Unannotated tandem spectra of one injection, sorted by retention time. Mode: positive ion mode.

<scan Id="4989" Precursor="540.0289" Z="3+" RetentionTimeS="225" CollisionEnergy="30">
<mz>177.112 184.134 184.170 202.107 234.178 284.187 284.683 285.185 302.197 325.723 327.202 334.727 335.231 375.763 376.269 385.267 412.275 426.277 439.632 439.972 476.317 476.814 485.289 506.666 507.001 507.336 507.669 540.028 567.365 585.375 586.371 717.964 718.955 768.479 868.553 869.560</mz>
<ab>7 7 24 32 13 18 34 12 7 14 26 61 20 28 13 8 7 8 23 7 26 14 17 16 24 8 8 100 9 39 13 12 9 10 29 12</ab>
</scan>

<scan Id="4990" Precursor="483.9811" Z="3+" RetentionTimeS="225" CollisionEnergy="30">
<mz>151.148 184.170 202.108 216.123 217.126 233.044 234.180 245.150 254.460 284.183 284.685 285.184 334.727 335.230 340.584 384.351 391.745 392.243 412.273 412.609 412.943 450.619 483.982 528.326 576.376 576.877 585.375 699.413 1148.211</mz>
<ab>15 26 72 80 13 12 14 30 12 39 55 44 63 25 11 19 53 14 47 27 17 15 100 13 22 18 50 25 13</ab>
</scan>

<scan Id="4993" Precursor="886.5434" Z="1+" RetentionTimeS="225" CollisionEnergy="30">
<mz>184.073</mz>
<ab>100</ab>
</scan>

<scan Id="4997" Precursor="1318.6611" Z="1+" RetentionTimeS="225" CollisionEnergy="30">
<mz>462.201 525.181 581.241 637.302 967.781</mz>
<ab>15 24 95 100 15</ab>
</scan>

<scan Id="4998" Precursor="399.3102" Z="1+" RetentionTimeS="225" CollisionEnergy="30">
<mz>57.033 66.092 95.086 97.101 109.101 117.055 123.117 135.118 265.252 339.285 381.301 387.149 396.724 399.305</mz>
<ab>26 21 38 31 31 61 41 22 22 39 42 19 20 100</ab>
</scan>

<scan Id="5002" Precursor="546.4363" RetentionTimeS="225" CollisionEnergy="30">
<mz>88.112 109.101 123.118 501.858</mz>
<ab>100 11 16 10</ab>
</scan>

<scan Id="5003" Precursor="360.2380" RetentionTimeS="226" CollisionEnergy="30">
<mz>79.487 88.112 101.443 122.823 142.909 175.623 216.491</mz>
<ab>61 100 61 57 52 58 54</ab>
</scan>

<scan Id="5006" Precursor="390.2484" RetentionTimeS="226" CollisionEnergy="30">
<mz>59.060 88.112 123.080 149.023</mz>
<ab>44 58 49 100</ab>
</scan>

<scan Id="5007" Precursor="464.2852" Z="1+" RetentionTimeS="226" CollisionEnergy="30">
<mz>60.049 88.112 95.085 99.045 144.154 211.135 228.136 292.299 303.231 310.310 324.692</mz>
<ab>45 95 48 44 46 47 48 83 100 81 44</ab>
</scan>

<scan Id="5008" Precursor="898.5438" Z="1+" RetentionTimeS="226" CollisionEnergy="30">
<mz>184.073 898.549</mz>
<ab>100 5</ab>
</scan>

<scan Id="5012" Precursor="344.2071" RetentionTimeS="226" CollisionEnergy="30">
<mz>52.282 68.881 72.474 88.112 94.696 209.707 227.323 263.279</mz>
<ab>46 58 47 100 43 48 46 47</ab>
</scan>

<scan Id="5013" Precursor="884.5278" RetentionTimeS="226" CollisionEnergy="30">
<mz>184.073</mz>
<ab>100</ab>
</scan>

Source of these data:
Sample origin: Caenorhabditis elegans
Instrument: Thermo Orbitrap ID-X Tribrid
Time: day 1 adult
Genotype: osm-8(dr170) mutant
Medium: NGM plates with OP50, 51 mM NaCl
Method: positive mode lipidomics, C18
Material: whole worms (day 1 adults)
Sample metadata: sample source: C.Elegans tissue
Dataset: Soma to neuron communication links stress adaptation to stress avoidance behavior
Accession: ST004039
